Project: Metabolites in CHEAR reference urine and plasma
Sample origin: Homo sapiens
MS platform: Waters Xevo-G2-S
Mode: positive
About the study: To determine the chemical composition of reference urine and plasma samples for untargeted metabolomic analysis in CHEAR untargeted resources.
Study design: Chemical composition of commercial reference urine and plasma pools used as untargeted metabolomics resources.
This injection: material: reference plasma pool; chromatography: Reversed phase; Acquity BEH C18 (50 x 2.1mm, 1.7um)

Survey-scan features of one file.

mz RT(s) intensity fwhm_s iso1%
503.363 448 1.4e2 5 -
281.095 449 3.8e2 16 -
221.024 449 3.5e2 25 -
680.221 449 3.0e2 10 -
652.268 449 2.0e2 4 -
299.253 449 2.0e2 10 -
441.312 449 1.6e2 8 -
382.120 449 1.6e2 16 -
708.312 449 1.1e2 5 -
219.071 450 2.8e2 26 -
316.115 450 2.5e2 9 -
366.374 450 2.4e2 12 -
397.287 450 2.0e2 6 -
304.120 450 1.6e2 7 -
332.159 451 3.7e2 9 -
332.138 451 3.7e2 13 -
275.097 451 3.0e2 5 -
440.330 451 2.9e2 8 -
337.162 451 2.6e2 5 -
309.092 451 2.5e2 11 -
149.159 451 2.3e2 27 -
370.282 451 2.1e2 8 -
91.055 451 1.5e2 7 -
312.242 451 1.4e2 7 -
332.336 451 1.1e2 8 -
337.512 451 1.0e2 9 -
360.187 452 2.9e2 5 -
615.242 452 2.2e2 7 -
221.017 452 2.2e2 10 -
679.195 452 2.0e2 18 -
616.204 453 3.2e2 12 -
338.340 453 3.1e2 27 -
316.124 453 2.9e2 7 -
200.199 453 1.9e2 18 -
275.108 453 1.6e2 10 -
302.094 453 1.3e2 7 -
390.252 453 1.2e2 10 -
707.268 454 2.3e2 7 -
194.108 454 1.9e2 10 -
309.088 455 3.0e2 6 -
368.278 455 2.3e2 11 -
652.255 455 2.1e2 11 -
415.093 456 3.2e2 8 -
303.110 456 2.2e2 6 -
281.081 456 1.1e2 11 -
281.101 457 3.6e2 8 -
588.405 457 2.1e2 6 -
591.094 458 1.7e2 10 -
118.209 458 1.7e2 9 -
118.097 458 1.1e2 9 -
473.295 459 3.0e2 10 -
547.406 459 2.8e2 16 -
369.375 459 2.8e2 6 -
851.254 459 2.7e2 7 -
305.246 459 2.2e2 6 -
340.111 459 1.7e2 5 -
587.434 460 3.6e2 4 40
124.083 460 2.3e2 9 -
473.260 460 2.1e2 7 -
663.445 460 1.8e2 13 -
257.106 461 3.7e2 24 -
161.087 461 2.3e2 6 -
591.119 461 2.3e2 9 -
366.382 462 3.6e2 9 -
365.294 462 3.4e2 7 -
475.319 462 2.8e2 6 -
279.051 462 1.9e2 7 -
143.054 463 3.5e2 7 -
680.304 463 2.3e2 12 -
492.305 463 1.9e2 6 -
366.079 463 1.8e2 4 -
615.206 464 3.4e2 12 -
707.241 464 2.7e2 4 -
382.110 464 2.5e2 19 -
643.229 465 3.2e2 8 -
353.062 465 2.5e2 10 -
118.206 465 2.1e2 8 -
590.096 466 3.2e2 4 -
339.135 466 2.5e2 6 -
133.066 466 2.4e2 6 -
315.096 466 2.3e2 6 -
144.066 466 1.5e2 11 -
708.289 467 2.6e2 11 -
194.117 467 2.6e2 8 -
430.415 467 2.6e2 4 -
652.196 468 3.8e2 8 -
337.283 468 3.7e2 7 -
366.066 468 3.2e2 10 -
118.093 468 2.5e2 9 -
476.293 468 1.9e2 8 -
311.259 468 1.8e2 7 -
337.516 468 1.8e2 7 -
615.238 468 1.2e2 9 -
681.276 468 1.1e2 9 -
303.137 469 3.1e2 20 -
124.089 469 2.9e2 20 -
338.244 469 2.0e2 9 -
151.069 469 1.8e2 7 -
280.119 470 3.7e2 5 -
338.348 470 3.6e2 13 -
301.069 470 3.1e2 8 -
338.052 470 9.9e1 6 -
652.260 471 2.9e2 14 -
163.050 471 2.7e2 12 -
171.147 471 2.6e2 10 -
589.114 471 2.5e2 9 -
200.199 471 2.4e2 8 -
354.079 471 2.1e2 28 -
353.054 471 1.9e2 6 -
123.056 471 1.7e2 13 -
430.378 471 1.5e2 7 -
333.148 471 1.3e2 8 -
337.762 472 3.0e2 14 -
337.192 472 1.7e2 10 -
219.056 472 1.6e2 6 -
174.091 472 1.6e2 7 -
321.133 472 1.5e2 6 -
326.254 473 2.6e2 14 -
421.260 473 1.9e2 8 -
365.323 473 1.3e2 5 -
166.097 473 7.8e1 10 -
493.356 474 3.2e2 5 -
124.085 474 2.3e2 5 -
275.108 474 1.8e2 8 -
178.124 474 1.7e2 8 -
144.984 474 1.1e2 4 -
502.385 475 1.8e2 8 -
365.628 476 3.0e2 12 -
338.264 477 2.4e2 14 -
365.617 477 2.1e2 8 -
502.361 477 1.8e2 14 -
624.400 478 3.3e2 4 -
202.186 478 1.7e2 10 -
277.189 479 2.1e2 7 -
145.073 479 1.5e2 9 -
339.090 480 3.6e2 6 -
546.402 480 2.3e2 8 -
723.583 480 1.8e2 7 -
